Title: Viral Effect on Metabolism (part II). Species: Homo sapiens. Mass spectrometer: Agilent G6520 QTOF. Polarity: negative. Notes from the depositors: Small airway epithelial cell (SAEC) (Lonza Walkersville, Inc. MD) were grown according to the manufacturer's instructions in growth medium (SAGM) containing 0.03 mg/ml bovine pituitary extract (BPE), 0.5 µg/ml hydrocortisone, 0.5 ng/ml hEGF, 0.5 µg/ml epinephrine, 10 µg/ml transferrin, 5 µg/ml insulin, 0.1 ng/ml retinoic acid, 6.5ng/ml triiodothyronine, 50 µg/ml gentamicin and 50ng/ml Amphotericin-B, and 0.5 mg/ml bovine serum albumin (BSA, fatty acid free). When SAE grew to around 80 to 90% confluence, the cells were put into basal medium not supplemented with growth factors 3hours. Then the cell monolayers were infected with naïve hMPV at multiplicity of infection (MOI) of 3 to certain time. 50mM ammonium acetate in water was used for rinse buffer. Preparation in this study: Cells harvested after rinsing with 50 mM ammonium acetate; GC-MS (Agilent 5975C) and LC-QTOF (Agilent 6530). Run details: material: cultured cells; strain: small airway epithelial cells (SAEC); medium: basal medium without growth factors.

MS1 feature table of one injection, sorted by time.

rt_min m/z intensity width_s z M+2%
25.00 489.295 1.3e3 7 - -
25.00 460.306 1.2e3 54 - -
25.03 417.267 1.3e3 38 - -
25.03 397.139 1.3e3 58 - -
25.10 225.078 1.6e3 12 - -
25.10 448.987 1.5e3 53 - -
25.11 171.138 1.8e3 71 - -
25.11 287.046 1.6e3 101 - -
25.13 372.867 1.4e3 172 - -
25.15 371.000 1.2e3 47 - -
25.16 390.966 2.5e3 11 - -
25.20 225.072 1.4e3 28 - -
25.21 608.381 1.5e3 51 - -
25.23 473.275 1.4e3 17 - -
25.23 592.332 1.2e3 37 - -
25.25 365.106 1.4e3 17 - -
25.26 176.932 2.2e3 83 - -
25.26 288.912 1.7e3 24 - -
25.26 489.295 1.3e3 6 - -
25.28 412.824 2.1e3 214 1 -
25.28 450.311 1.7e3 38 - -
25.31 130.994 1.3e3 26 - -
25.33 117.001 1.2e3 8 - -
25.35 331.999 1.4e3 23 - -
25.35 624.401 1.2e3 53 - -
25.36 307.013 1.7e3 96 - -
25.38 286.099 1.7e3 94 - -
25.38 297.028 1.4e3 52 - -
25.40 463.293 1.5e3 7 - -
25.40 256.960 1.3e3 40 - -
25.40 210.969 1.2e3 10 - -
25.41 211.067 1.2e3 12 - -
25.41 406.247 1.2e3 136 - -
25.46 354.855 1.5e3 39 - -
25.46 347.212 1.4e3 132 - -
25.48 263.039 2.0e3 57 - -
25.48 273.024 1.2e3 14 - -
25.51 116.998 1.1e3 14 - -
25.53 270.935 1.4e3 61 - -
25.56 272.032 1.8e3 13 - -
25.58 473.279 1.9e3 58 1 -
25.60 419.264 1.2e3 25 - -
25.60 191.020 1.2e3 21 - -
25.63 257.926 2.3e3 73 - -
25.65 261.128 1.4e3 38 - -
25.66 418.252 1.6e3 102 - -
25.68 489.294 1.2e3 25 - -
25.71 1062.019 1.2e3 339 - -
25.73 288.910 1.6e3 32 - -
25.75 391.247 1.8e3 128 - -
25.75 225.077 1.5e3 12 - -
25.76 291.101 1.4e3 36 - -
25.78 254.022 2.4e3 308 - -
25.78 314.984 1.4e3 25 - -
25.78 463.290 1.4e3 26 - -
25.78 215.038 1.2e3 5 - -
25.80 460.307 1.3e3 53 - -
25.83 225.078 1.7e3 9 - -
25.85 313.988 1.7e3 158 - -
25.85 463.284 1.3e3 16 - -
25.86 195.036 2.1e3 56 - -
25.86 440.871 1.3e3 52 - -
25.88 395.869 1.6e3 47 - -
25.88 263.103 1.3e3 59 - -
25.88 490.801 1.3e3 68 - -
25.88 489.294 1.2e3 8 - -
25.90 272.034 1.4e3 10 - -
25.90 180.996 1.4e3 15 - -
25.90 273.026 1.4e3 54 - -
25.93 608.380 1.5e3 48 - -
25.95 354.856 1.7e3 50 - -
25.98 260.918 1.5e3 8 - -
25.98 365.235 1.3e3 10 - -
25.98 371.000 1.3e3 5 - -
26.01 1030.012 2.1e3 833 - -
26.01 1041.038 1.9e3 4 - -
26.01 337.235 1.7e3 17 - -
26.01 254.907 1.6e3 124 - -
26.01 997.013 1.5e3 4 - -
26.01 119.138 1.4e3 51 - -
26.01 347.012 1.3e3 71 - -
26.06 463.290 1.6e3 11 - -
26.06 288.909 1.4e3 7 - -
26.08 473.282 1.7e3 23 - -
26.08 341.026 1.2e3 81 - -
26.08 191.023 1.2e3 16 - -
26.10 263.038 1.9e3 42 - -
26.11 311.902 2.2e3 227 - -
26.11 297.030 1.4e3 35 - -
26.13 423.273 1.6e3 25 - -
26.15 256.961 1.4e3 38 - -
26.16 196.907 2.2e3 94 - -
26.18 571.245 1.3e3 9 - -
26.21 365.238 1.4e3 17 - -
26.23 371.868 1.4e3 106 - -
26.30 288.909 1.5e3 7 - -
26.30 331.999 1.3e3 44 - -
26.35 327.014 1.8e3 106 - -
26.36 225.080 1.7e3 12 - -
26.36 448.987 1.3e3 59 - -
26.38 418.254 1.5e3 11 - -
26.41 445.286 1.2e3 25 - -
26.43 288.910 1.3e3 14 - -
26.46 339.033 1.9e3 110 - -
26.50 263.044 1.7e3 11 - -
26.53 781.473 2.2e3 90 1 -
26.53 307.012 1.7e3 51 - -
26.53 313.988 1.5e3 49 - -
26.53 783.445 1.5e3 57 - -
26.55 391.246 2.4e3 19 - -
26.55 274.054 1.8e3 45 - -
26.56 446.278 1.6e3 52 - -
26.56 341.029 1.3e3 30 - -
26.58 273.029 1.3e3 24 - -
26.60 262.074 1.8e3 13 - -
26.60 929.547 1.7e3 23 1 -
26.60 955.562 1.2e3 19 1 -
26.60 949.525 1.1e3 22 - -
26.63 390.968 1.2e3 12 - -
26.65 474.280 1.2e3 16 - -
26.66 873.516 1.2e3 13 - -
26.68 462.285 2.0e3 23 - -
26.68 176.934 1.7e3 36 - -
26.70 359.198 1.4e3 7 - -
26.71 286.102 2.1e3 28 - -
26.71 515.276 1.5e3 18 - -
26.71 337.234 1.2e3 35 - -
26.71 388.971 1.2e3 7 - -
26.73 274.885 1.3e3 10 - -
26.73 739.415 1.2e3 23 1 -
26.75 272.036 1.9e3 9 - -
26.75 545.236 1.4e3 20 - -
26.76 389.269 1.6e3 8 - -
26.76 545.227 1.5e3 16 - -
26.76 429.264 1.3e3 15 - -
26.76 512.296 1.3e3 8 - -
26.78 539.323 1.6e3 29 - -
26.78 633.388 1.4e3 25 - -
26.78 799.489 1.4e3 47 - -
26.78 373.233 1.2e3 16 - -
26.80 495.290 2.1e3 35 - -
26.80 287.047 2.0e3 77 - -
26.80 295.183 2.0e3 7 - -
26.80 515.286 1.8e3 5 - -
26.80 313.238 1.8e3 22 - -
26.80 637.359 1.7e3 18 1 -
26.80 444.261 1.7e3 21 - -
26.80 539.312 1.7e3 18 - -
26.80 467.305 1.4e3 9 - -
26.80 269.242 1.2e3 15 - -
26.81 511.290 2.5e3 25 - -
26.81 517.298 1.8e3 23 - -
26.81 603.347 1.7e3 17 - -
26.81 590.349 1.7e3 23 - -
26.81 622.352 1.2e3 15 - -
26.81 643.383 1.2e3 16 - -
26.81 506.307 1.2e3 11 - -
26.83 451.308 2.2e3 42 - -
26.83 492.326 2.0e3 31 - -
26.83 485.262 1.8e3 23 - -
26.83 663.354 1.6e3 33 1 -
26.83 466.315 1.3e3 9 - -
26.83 647.360 1.3e3 18 - -
26.83 285.199 1.3e3 14 - -
26.83 776.444 1.2e3 31 - -
26.85 699.428 1.9e3 41 - -
26.85 515.292 1.8e3 14 - -
26.85 344.279 1.6e3 30 - -
26.85 339.203 1.5e3 9 - -
26.85 507.310 1.4e3 9 - -
26.85 525.318 1.3e3 9 - -
26.85 442.277 1.3e3 12 - -
26.85 306.155 1.3e3 5 - -
26.85 145.035 1.3e3 46 - -
26.85 639.352 1.2e3 24 1 -
26.85 316.262 1.2e3 12 - -
26.85 519.336 1.2e3 20 - -
26.85 393.205 1.2e3 5 - -
26.85 366.140 1.2e3 15 - -
26.86 600.378 2.5e3 62 - -
26.86 464.297 2.4e3 65 - -
26.86 593.341 2.1e3 68 1 -
26.86 478.313 2.1e3 17 - -
26.86 537.331 1.8e3 18 - -
26.86 217.104 1.5e3 65 - -
26.86 425.284 1.2e3 9 - -
26.86 421.256 1.2e3 14 - -
26.86 501.285 1.2e3 15 - -
26.86 653.370 1.2e3 21 - -
26.88 538.329 2.3e3 64 - -
26.88 491.303 2.1e3 8 - -
26.88 627.364 1.7e3 25 - -
26.88 263.043 1.7e3 16 - -
26.88 294.984 1.6e3 24 - -
26.88 319.265 1.6e3 37 - -
26.88 194.060 1.5e3 30 - -
26.88 339.038 1.4e3 20 - -
26.90 236.178 2.4e3 9 - -
26.90 406.250 2.3e3 70 - -
26.90 757.432 2.1e3 64 - -
26.90 499.287 1.8e3 13 - -
26.90 289.125 1.8e3 12 - -
26.90 617.363 1.7e3 67 - -
26.90 623.361 1.7e3 27 - -
26.90 611.347 1.7e3 28 - -
26.90 317.235 1.6e3 14 - -
26.90 377.198 1.6e3 21 - -
26.90 556.330 1.4e3 27 - -
26.90 470.261 1.4e3 29 - -
26.90 494.283 1.4e3 9 - -
26.90 636.360 1.3e3 30 - -
26.90 233.165 1.3e3 12 - -
26.90 572.288 1.2e3 6 - -
26.91 563.356 2.4e3 53 - -
26.91 601.355 2.4e3 21 1 -
26.91 389.268 2.1e3 10 - -
26.91 621.356 1.8e3 75 - -
26.91 503.285 1.6e3 7 - -
26.91 430.255 1.6e3 20 - -
26.91 375.190 1.6e3 28 - -
26.91 589.364 1.5e3 28 - -
26.91 458.290 1.5e3 23 - -
26.91 438.967 1.5e3 12 - -
26.91 665.351 1.4e3 26 - -
26.91 651.399 1.3e3 31 - -
26.91 424.275 1.3e3 59 - -
26.91 405.235 1.3e3 6 - -
26.91 567.309 1.2e3 30 - -
26.91 588.333 1.2e3 12 - -
26.93 566.318 2.2e3 27 - -
26.93 497.285 2.1e3 51 - -
26.93 279.136 2.0e3 5 - -
26.93 431.273 1.9e3 19 - -
26.93 517.289 1.8e3 53 - -
26.93 626.382 1.7e3 31 - -
26.93 117.002 1.6e3 153 - -
26.93 567.301 1.3e3 22 - -
26.93 529.287 1.2e3 23 - -
26.95 457.293 2.5e3 34 - -
26.95 564.344 2.2e3 149 - -
26.95 491.299 2.0e3 5 - -
26.95 235.112 1.9e3 86 - -
26.95 471.282 1.4e3 20 - -
26.96 278.156 2.0e3 41 - -
26.96 236.181 1.9e3 10 - -
26.96 493.321 1.7e3 19 - -
26.96 516.299 1.4e3 18 - -
26.96 479.300 1.4e3 18 - -
26.96 652.388 1.4e3 31 - -
26.96 539.314 1.4e3 11 - -
26.96 521.311 1.3e3 13 - -
26.96 634.381 1.3e3 37 - -
26.96 488.966 1.2e3 12 - -
26.96 455.276 1.2e3 21 - -
26.96 725.444 1.2e3 22 - -
26.98 474.281 2.5e3 83 - -
26.98 494.970 2.2e3 11 - -
26.98 291.216 2.0e3 33 - -
26.98 717.451 1.9e3 14 - -
26.98 309.175 1.8e3 9 - -
26.98 428.268 1.8e3 61 - -
26.98 727.462 1.5e3 6 - -
26.98 443.281 1.5e3 12 - -
26.98 574.312 1.5e3 29 - -
26.98 576.290 1.4e3 19 - -
26.98 704.412 1.3e3 8 - -
26.98 442.282 1.2e3 11 - -
26.98 405.320 1.2e3 9 - -
26.98 452.247 1.1e3 11 - -
27.00 537.339 1.9e3 20 - -
27.00 511.297 1.8e3 8 - -
27.00 732.428 1.7e3 10 1 -
27.00 590.329 1.7e3 5 - -
27.00 627.361 1.7e3 28 - -
27.00 359.201 1.6e3 21 - -
27.00 555.319 1.4e3 9 - -
27.00 798.492 1.4e3 45 - -
27.00 758.435 1.3e3 33 - -
27.00 192.907 1.2e3 11 - -
27.01 199.172 2.5e3 66 - -
27.01 756.459 2.2e3 87 - -
27.01 569.219 2.2e3 14 - -
27.01 480.973 2.1e3 16 3 -
27.01 775.445 2.1e3 34 - -
27.01 601.350 1.9e3 23 - -
27.01 263.108 1.8e3 19 - -
27.01 429.267 1.8e3 81 - -
27.01 603.339 1.6e3 7 - -
27.01 548.294 1.5e3 42 - -
27.01 733.446 1.5e3 10 - -
27.01 503.304 1.5e3 7 - -
27.01 774.469 1.5e3 75 - -
27.01 499.294 1.4e3 12 - -
27.01 517.091 1.3e3 8 - -
27.01 891.547 1.2e3 16 1 103
27.01 718.444 1.2e3 8 - -
27.01 865.535 1.2e3 8 - -
27.01 194.064 1.2e3 11 - -
27.03 420.257 2.3e3 26 - -
27.03 271.229 2.2e3 18 - -
27.03 618.335 2.0e3 17 - -
27.03 537.189 1.7e3 11 - -
27.03 530.967 1.7e3 20 - -
27.03 619.336 1.6e3 22 - -
27.03 428.273 1.6e3 11 - -
27.03 590.346 1.6e3 8 - -
27.03 425.279 1.5e3 22 - -
27.03 661.367 1.4e3 39 - -
27.03 538.961 1.4e3 11 - -
27.03 747.457 1.2e3 10 - -
27.03 730.438 1.2e3 10 - -
27.03 718.434 1.2e3 15 - -
27.05 423.284 2.4e3 5 - -
27.05 279.162 2.3e3 7 - -
27.05 546.241 1.7e3 17 - -
27.05 381.226 1.5e3 7 - -
27.05 547.269 1.4e3 10 - -
27.05 521.304 1.4e3 36 - -
27.05 279.234 1.4e3 15 - -
27.05 443.288 1.4e3 8 - -
27.05 306.157 1.3e3 9 - -
27.05 606.356 1.2e3 21 - -
27.05 577.304 1.2e3 6 - -
27.05 785.423 1.1e3 45 - -
27.06 303.225 1.9e3 24 - -
27.06 273.241 1.7e3 65 - -
27.06 291.215 1.6e3 25 - -
27.06 441.280 1.4e3 26 - -
27.06 437.273 1.2e3 9 - -
27.08 337.222 1.7e3 20 - -
27.08 589.356 1.3e3 15 - -
27.08 516.307 1.3e3 10 - -
27.08 597.370 1.2e3 9 - -
27.10 351.222 1.8e3 11 - -
27.10 492.321 1.7e3 17 - -
27.10 533.267 1.7e3 22 - -
27.10 259.228 1.5e3 35 - -
27.10 366.229 1.5e3 29 - -
27.10 437.264 1.4e3 13 - -
27.10 647.356 1.4e3 24 - -
27.10 602.337 1.3e3 35 - -
27.11 467.146 2.5e3 11 1 -
27.11 583.232 2.4e3 8 - -
27.11 532.265 2.1e3 10 - -
27.11 502.340 1.8e3 14 - -
27.11 537.331 1.8e3 41 - -
27.11 597.250 1.7e3 7 - -
27.11 646.340 1.6e3 18 - -
27.11 194.059 1.5e3 50 - -
27.13 511.290 2.0e3 8 - -
27.13 646.350 1.3e3 10 - -
27.13 717.431 1.2e3 7 - -
27.15 490.306 2.3e3 36 - -
27.15 392.244 2.2e3 73 - -
27.15 584.333 1.7e3 10 - -
27.15 377.197 1.7e3 8 - -
27.15 430.258 1.7e3 17 - -
27.15 515.296 1.7e3 8 - -
27.15 444.264 1.5e3 37 - -
27.16 446.278 2.4e3 4 - -
27.16 637.353 1.8e3 10 - -
27.16 430.252 1.6e3 56 - -
27.16 513.286 1.5e3 36 - -
27.16 289.123 1.5e3 12 - -
27.16 350.114 1.3e3 52 - -
27.16 588.338 1.2e3 94 - -
27.18 566.320 2.0e3 14 - -
27.18 623.366 1.5e3 53 - -
27.18 580.964 1.5e3 17 - -
27.18 236.176 1.3e3 37 - -
27.18 261.061 1.1e3 10 - -
27.20 311.297 1.6e3 17 - -
27.20 495.295 1.5e3 8 - -
27.20 571.241 1.5e3 14 - -
27.20 168.973 1.2e3 9 - -
27.20 493.316 1.1e3 18 - -
27.21 361.192 2.3e3 124 - -
27.21 287.047 1.9e3 118 - -
27.21 337.227 1.5e3 7 - -
27.21 590.339 1.4e3 10 - -
27.21 626.382 1.3e3 26 - -
27.21 494.289 1.2e3 14 - -
27.23 377.190 1.8e3 6 - -
27.23 502.254 1.7e3 7 - -
27.23 478.311 1.5e3 15 - -
27.23 178.048 1.5e3 59 - -
27.23 297.202 1.3e3 12 - -
27.25 499.287 1.5e3 16 - -
27.25 470.260 1.3e3 17 - -
27.26 423.283 2.3e3 8 - -
27.26 415.269 2.2e3 57 - -
27.26 514.298 1.8e3 35 - -
27.26 277.062 1.8e3 35 - -
27.26 488.285 1.6e3 9 - -
27.26 503.297 1.5e3 15 - -
27.28 195.040 2.1e3 17 - -
27.28 505.282 1.4e3 24 - -
27.28 294.984 1.2e3 16 - -
27.28 119.115 1.2e3 8 - -
27.28 441.108 1.2e3 11 - -
